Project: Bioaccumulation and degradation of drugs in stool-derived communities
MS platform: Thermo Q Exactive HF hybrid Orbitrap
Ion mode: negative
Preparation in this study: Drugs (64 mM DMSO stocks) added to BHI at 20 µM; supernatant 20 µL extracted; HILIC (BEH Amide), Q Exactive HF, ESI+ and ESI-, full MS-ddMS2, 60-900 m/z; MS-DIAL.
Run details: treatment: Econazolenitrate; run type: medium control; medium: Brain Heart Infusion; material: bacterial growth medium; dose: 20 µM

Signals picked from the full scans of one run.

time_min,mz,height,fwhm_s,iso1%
0.83,357.167,4.9e5,5,-
0.83,424.225,3.1e5,3,-
0.83,303.084,2.9e5,7,-
0.83,256.950,2.7e5,4,-
0.83,217.065,2.6e5,5,-
0.83,171.029,2.4e5,6,-
0.83,80.964,2.3e5,5,-
0.83,96.959,2.2e5,4,-
0.83,247.109,2.2e5,4,-
0.83,173.926,1.9e5,6,-
0.83,119.036,1.9e5,4,-
0.83,230.067,1.8e5,4,-
0.83,72.775,1.8e5,3,-
0.83,218.997,1.7e5,5,-
0.83,316.119,1.5e5,5,-
0.83,72.774,1.5e5,3,-
0.83,391.184,1.5e5,4,-
0.83,253.050,1.4e5,6,-
0.83,79.956,1.3e5,10,-
0.83,179.034,1.3e5,5,-
0.84,229.119,1.4e6,6,11
0.84,342.204,1.2e6,5,17
0.84,231.077,1.0e6,5,18
0.84,254.067,6.6e5,3,-
0.84,425.173,5.8e5,2,25
0.84,389.052,5.7e5,7,-
0.84,200.056,4.9e5,2,-
0.84,425.209,4.8e5,4,30
0.84,173.062,3.8e5,5,-
0.84,303.099,3.3e5,5,-
0.84,102.019,3.3e5,6,-
0.84,148.043,3.2e5,10,-
0.84,304.047,2.7e5,3,-
0.84,215.053,2.4e5,2,-
0.84,239.997,2.3e5,5,-
0.84,155.001,1.6e5,5,-
0.84,228.088,1.5e5,7,-
0.84,229.937,1.5e5,8,-
0.84,246.044,1.4e5,7,-
0.84,269.006,1.4e5,7,-
0.84,265.096,1.3e5,3,-
0.84,182.028,3.7e5,7,-
0.84,288.109,3.7e5,4,-
0.84,276.112,3.6e5,7,-
0.84,168.066,2.4e5,7,-
0.84,444.156,1.8e5,2,-
0.84,308.081,1.8e5,5,-
0.84,297.109,1.4e5,5,-
0.85,277.060,7.4e5,6,-
0.85,332.059,6.3e5,5,-
0.85,194.996,6.2e5,6,-
0.85,257.067,4.4e5,7,-
0.85,262.097,3.9e5,5,-
0.85,215.067,3.0e5,3,-
0.85,75.008,2.4e5,6,-
0.85,199.072,2.2e5,7,-
0.85,135.010,2.1e5,8,-
0.85,432.145,1.8e5,2,-
0.85,89.004,1.8e5,5,-
0.85,85.029,1.4e5,5,-
0.85,391.024,1.4e5,2,-
0.86,253.083,5.1e5,4,-
0.86,129.019,4.3e5,3,-
0.86,296.082,4.2e5,4,-
0.86,142.050,4.0e5,13,-
0.86,304.079,3.6e5,5,-
0.86,237.088,2.7e5,3,-
0.86,601.159,2.5e5,6,-
0.86,298.177,2.3e5,8,-
0.86,567.247,1.8e5,3,-
0.86,325.045,1.7e5,5,-
0.86,361.096,1.5e5,6,-
0.86,286.177,1.3e5,5,-
0.86,325.119,1.2e6,6,23
0.86,134.046,8.4e5,5,-
0.86,272.125,8.3e5,5,-
0.86,114.019,6.9e5,5,-
0.86,182.045,5.8e5,8,-
0.86,143.045,2.2e5,5,-
0.86,432.181,1.8e5,2,-
0.86,303.131,1.7e5,5,-
0.86,319.113,1.5e5,4,-
0.86,473.205,1.4e5,4,-
0.87,115.039,1.5e6,7,-
0.87,136.991,1.5e6,3,-
0.87,241.185,4.4e5,2,-
0.87,243.081,4.1e5,3,-
0.87,279.057,2.5e5,5,-
0.87,207.008,1.7e5,10,-
0.87,105.016,1.7e5,3,-
0.87,99.044,1.4e5,5,-
0.88,341.044,8.4e5,4,17
0.88,538.209,6.6e5,4,34
0.88,143.034,6.2e5,5,-
0.88,242.093,1.4e5,5,-
0.88,153.066,1.3e5,4,-
0.88,468.247,1.1e6,5,29
0.88,483.212,6.9e5,4,30
0.88,355.076,3.6e5,4,-
0.88,156.996,1.3e5,10,-
0.89,169.061,9.4e5,5,-
0.89,272.104,9.0e5,6,19
0.89,127.039,3.4e5,6,-
0.89,301.083,2.6e5,5,-
0.89,226.109,1.4e5,4,-
0.89,169.014,1.4e5,3,-
0.90,260.104,1.1e6,5,17
0.90,309.109,1.1e6,6,-
0.90,318.110,9.3e5,6,-
0.90,286.141,8.5e5,5,13
0.90,197.129,4.3e5,5,-
0.90,169.098,2.2e5,6,-
0.90,386.194,1.6e5,5,-
0.90,162.982,1.3e5,6,-
0.90,257.006,1.3e5,6,-
0.90,302.087,1.3e5,2,-
0.91,275.104,1.2e6,4,-
0.91,263.104,5.9e5,7,-
0.91,219.077,5.9e5,5,-
0.91,60.280,5.4e5,5,-
0.91,60.279,5.1e5,5,-
0.91,514.231,5.1e5,4,-
0.91,277.096,4.2e5,4,-
0.91,242.117,3.9e5,5,-
0.91,181.098,3.6e5,5,-
0.91,386.114,3.5e5,3,-
0.91,248.077,2.7e5,5,-
0.91,79.956,2.5e5,3,-
0.91,204.087,2.4e5,3,-
0.91,517.231,2.2e5,3,-
0.91,502.231,2.0e5,4,-
0.91,537.166,1.9e5,3,-
0.91,779.293,1.6e5,2,-
0.91,331.115,1.4e6,2,18
0.91,186.040,1.1e6,8,-
0.91,505.230,8.6e5,4,39
0.91,482.263,8.4e5,4,24
0.91,190.076,5.2e5,3,-
0.91,140.035,4.6e5,7,-
0.91,171.946,3.8e5,3,-
0.91,386.157,2.7e5,5,-
0.91,161.026,2.6e5,4,-
0.91,227.103,1.8e5,4,-
0.92,198.077,1.3e6,5,-
0.92,362.136,4.5e5,2,-
0.92,135.026,4.1e5,9,-
0.92,299.079,2.4e5,5,-
0.92,596.331,1.9e5,3,-
0.92,172.007,1.9e5,4,-
0.92,260.060,1.9e5,3,-
0.92,217.012,1.7e5,2,-
0.92,208.011,1.3e5,2,-
0.93,115.020,1.2e6,5,-
0.93,353.135,1.1e6,3,-
0.93,181.050,1.1e6,5,-
0.93,330.167,9.1e5,5,-
0.93,172.061,8.8e5,11,-
0.93,316.151,7.5e5,3,-
0.93,245.984,5.1e5,5,-
0.93,385.071,4.9e5,3,-
0.93,271.095,4.3e5,3,-
0.93,157.011,4.2e5,5,-
0.93,80.964,4.2e5,9,-
0.93,128.071,3.8e5,9,-
0.93,79.956,3.4e5,2,-
0.93,350.136,3.2e5,4,-
0.93,114.024,2.8e5,4,-
0.93,138.019,2.1e5,5,-
0.93,232.975,9.2e5,3,-
0.93,460.230,7.7e5,3,-
0.93,231.967,4.1e5,2,-
0.93,127.000,3.4e5,5,-
0.93,323.007,2.6e5,2,-
0.93,183.077,1.8e5,5,-
0.94,186.045,1.3e6,4,-
0.94,87.008,1.0e6,5,-
0.94,201.038,1.0e6,3,-
0.94,202.072,7.9e5,12,-
0.94,366.177,6.3e5,3,-
0.94,415.220,4.3e5,4,-
0.94,146.082,3.3e5,3,-
0.94,198.023,2.3e5,8,-
0.94,181.017,1.9e5,7,-
0.95,179.056,1.0e6,3,-
0.95,254.080,9.3e5,5,-
0.95,281.099,8.2e5,4,-
0.95,332.096,7.3e5,4,-
0.95,89.260,6.3e5,5,-
0.95,71.013,5.4e5,2,-
0.95,159.029,5.3e5,8,-
0.95,156.030,5.1e5,3,-
0.95,175.061,4.6e5,2,-
0.95,99.925,4.2e5,6,-
0.95,363.141,4.0e5,3,-
0.95,245.085,3.0e5,10,-
0.95,145.033,2.5e5,4,-
0.95,122.975,2.2e5,5,-
0.95,229.033,7.7e5,3,-
0.95,160.061,6.8e5,4,-
0.95,144.991,6.8e5,16,-
0.95,263.125,6.8e5,2,-
0.95,308.135,5.2e5,3,-
0.95,176.997,4.1e5,22,-
0.95,258.008,4.0e5,4,-
0.95,244.968,4.0e5,4,-
0.95,302.065,3.6e5,3,-
0.95,318.137,3.4e5,3,-
0.95,194.988,2.5e5,8,-
0.95,408.168,2.4e5,2,-
0.95,129.038,1.6e5,18,-
0.96,208.992,1.1e6,6,-
0.96,260.970,1.1e6,4,-
0.96,316.121,1.0e6,4,-
0.96,88.788,5.9e5,6,-
0.96,256.077,3.9e5,4,-
0.96,232.028,3.3e5,6,-
0.96,72.992,2.9e5,6,-
0.96,92.995,2.7e5,15,-
0.96,241.974,2.1e5,4,-
0.97,173.045,1.4e6,9,-
0.97,392.204,7.9e5,4,-
0.97,84.950,7.2e5,14,-
0.97,290.034,7.0e5,3,-
0.97,255.026,3.9e5,7,-
0.97,410.249,3.5e5,10,-
0.97,321.167,2.3e5,2,-
0.97,98.024,7.2e5,4,-
0.97,189.065,4.4e5,4,-
0.97,98.990,3.4e5,6,-
0.97,265.093,3.1e5,5,-
0.97,206.915,2.6e5,6,-
0.98,209.004,4.0e5,6,-
0.98,165.019,2.1e5,7,-
0.99,89.029,7.5e5,2,-
0.99,165.022,7.3e5,7,-
0.99,131.090,5.9e5,8,-
0.99,257.947,4.7e5,8,-
0.99,182.118,2.9e5,11,-
0.99,231.012,8.5e5,8,-
0.99,390.180,4.2e5,9,-
0.99,313.102,3.2e5,5,-
1.00,354.204,1.4e6,14,27
1.00,273.002,7.2e5,5,-
1.00,472.230,7.1e5,3,-
1.00,235.046,6.0e5,4,-
1.00,220.065,5.3e5,10,-
1.00,347.193,5.2e5,5,-
1.00,295.111,4.2e5,3,-
1.00,120.026,3.3e5,4,-
1.00,287.957,3.2e5,3,-
1.01,116.664,1.2e6,4,-
1.01,409.246,1.1e6,17,-
1.01,135.970,6.2e5,13,-
1.01,209.069,5.1e5,5,-
1.01,341.088,4.2e5,8,-
1.01,345.039,3.4e5,4,-
1.01,269.034,3.3e5,12,-
1.01,187.941,2.8e5,13,-
1.01,223.020,2.6e5,16,-
1.01,185.006,2.5e5,7,-
1.01,345.094,3.3e5,5,-
1.01,103.039,2.9e5,6,-
1.01,528.304,1.9e5,2,-
1.02,449.204,3.1e5,3,-
1.02,189.040,2.2e5,5,-
1.03,271.963,5.1e5,4,-
1.03,236.088,3.9e5,6,-
1.03,174.096,3.7e5,9,-
1.03,263.044,2.2e5,4,-
1.03,161.081,2.2e5,11,-
1.03,216.944,1.5e6,6,-
1.03,343.151,1.2e6,8,20
1.03,152.035,5.6e5,5,-
1.03,397.033,2.9e5,5,-
1.03,227.067,2.5e5,5,-
1.03,114.055,2.3e5,3,-
1.03,337.029,2.1e5,3,-
1.03,233.066,2.0e5,4,-
1.03,227.075,1.5e5,4,-
1.03,320.125,1.4e5,2,-
1.04,117.044,1.3e6,4,-
1.04,100.933,8.9e5,7,-
1.04,273.073,4.9e5,7,-
1.04,329.191,4.7e5,9,-
1.04,274.120,4.5e5,6,-
1.05,117.028,2.6e5,1,-
1.05,433.176,2.3e5,4,-
1.06,399.189,7.5e5,4,-
1.06,501.200,5.7e5,3,36
1.06,466.231,2.0e5,4,-
1.06,280.053,1.5e5,5,-
1.06,439.256,1.4e5,10,-
1.06,128.931,7.4e5,8,-
1.06,365.097,3.6e5,5,-
1.06,453.163,2.4e5,2,-
1.06,240.017,2.0e5,5,-
1.06,137.035,2.0e5,5,-
1.07,425.241,1.4e6,9,24
1.07,226.072,1.2e6,7,-
1.07,181.098,7.1e5,4,-
1.07,226.085,5.2e5,4,-
1.07,473.165,2.5e5,3,-
1.07,535.187,2.4e5,2,-
1.07,117.055,2.1e5,7,-
1.07,200.092,1.9e5,8,-
1.07,226.108,1.6e5,8,-
1.07,331.022,1.5e5,9,-
1.08,215.103,5.9e5,8,-
1.08,315.120,4.5e5,4,-
1.08,165.066,4.3e5,5,-
1.08,325.013,3.7e5,5,-
1.08,289.012,2.7e5,4,-
1.08,566.284,2.5e5,4,-
1.08,153.066,2.3e5,4,-
1.08,438.200,2.1e5,3,-
1.08,233.084,1.7e5,6,-
1.08,125.035,1.6e5,3,-
1.08,162.982,1.6e5,6,-
1.08,255.135,1.6e5,7,-
1.08,111.008,1.5e5,2,-
1.08,204.981,1.4e5,5,-
1.08,230.103,1.4e5,6,-
1.08,182.988,1.4e5,9,-
1.08,470.172,5.3e5,4,-
1.08,293.076,3.5e5,5,-
1.08,507.153,2.6e5,3,-
1.08,193.995,2.1e5,6,-
1.08,256.119,2.0e5,10,-
1.08,320.099,1.8e5,7,-
1.08,295.053,1.5e5,5,-
1.08,272.162,1.5e5,5,-
1.08,212.038,1.4e5,5,-
1.08,214.072,1.3e5,9,-
1.09,519.159,8.1e5,3,22
1.09,504.160,2.4e5,3,-
1.09,428.167,2.0e5,7,-
1.09,261.065,2.0e5,4,-
1.09,181.071,1.7e5,3,-
1.09,64.769,1.4e5,5,-
1.10,212.104,7.4e5,7,-
1.10,206.013,2.0e5,12,-
1.10,290.082,1.6e5,3,-
1.10,243.044,1.5e5,4,-
1.10,369.037,1.5e5,7,-
1.10,160.841,1.4e5,11,-
1.10,295.130,1.3e5,5,-
1.10,148.062,8.5e5,6,-
1.10,179.038,3.3e5,10,-
1.10,317.135,2.4e5,5,-
1.10,167.082,2.3e5,4,-
1.10,472.188,1.9e5,5,-
1.10,111.008,1.7e5,5,-
1.10,509.169,1.6e5,3,-
1.11,487.187,1.2e6,4,26
1.11,101.024,8.0e5,7,-
1.11,202.108,7.7e5,6,-
1.11,279.018,2.0e5,8,-
1.11,188.998,1.3e5,11,-
1.12,475.182,2.2e5,5,-
1.12,568.299,1.6e5,6,-
1.12,455.215,1.2e6,4,25
1.12,424.150,1.6e5,12,-
1.12,265.068,1.5e5,6,-
1.13,147.029,1.3e6,7,7
1.13,228.100,2.9e5,6,-
1.13,477.197,2.0e5,3,-
1.14,174.077,1.4e6,4,7
1.14,89.028,2.8e5,5,-
1.14,283.130,2.6e5,10,-
1.14,196.072,2.5e5,7,-
1.14,161.026,1.6e5,7,-
1.14,500.216,1.5e5,3,-
1.14,197.012,1.4e5,11,-
1.14,430.183,1.4e5,4,-
1.15,168.066,1.1e6,7,-
1.15,89.038,6.5e5,4,-
1.15,175.061,6.4e5,11,-
1.15,230.067,4.8e5,8,-
1.15,203.997,4.5e5,8,-
1.15,238.049,2.5e5,6,-
1.15,327.029,2.4e5,7,-
1.15,263.080,2.4e5,5,-
1.15,502.231,2.1e5,10,-
1.15,169.061,1.7e5,7,-
1.15,378.162,1.4e5,18,-
1.15,316.065,2.4e5,6,-
1.15,248.078,2.4e5,7,-
1.15,350.148,1.6e5,7,-
1.15,325.141,1.6e5,10,-
1.15,377.168,1.4e5,7,-
1.16,269.115,2.3e5,38,-
1.16,296.125,1.8e5,10,-
1.16,210.088,1.3e5,8,-
1.17,325.065,1.3e5,3,-
1.17,403.184,2.0e5,11,-
1.17,157.011,2.0e5,13,-
1.17,201.051,1.8e5,7,-
1.17,364.152,1.7e5,8,-
1.18,211.072,1.3e6,5,-
1.18,213.124,7.4e5,16,12
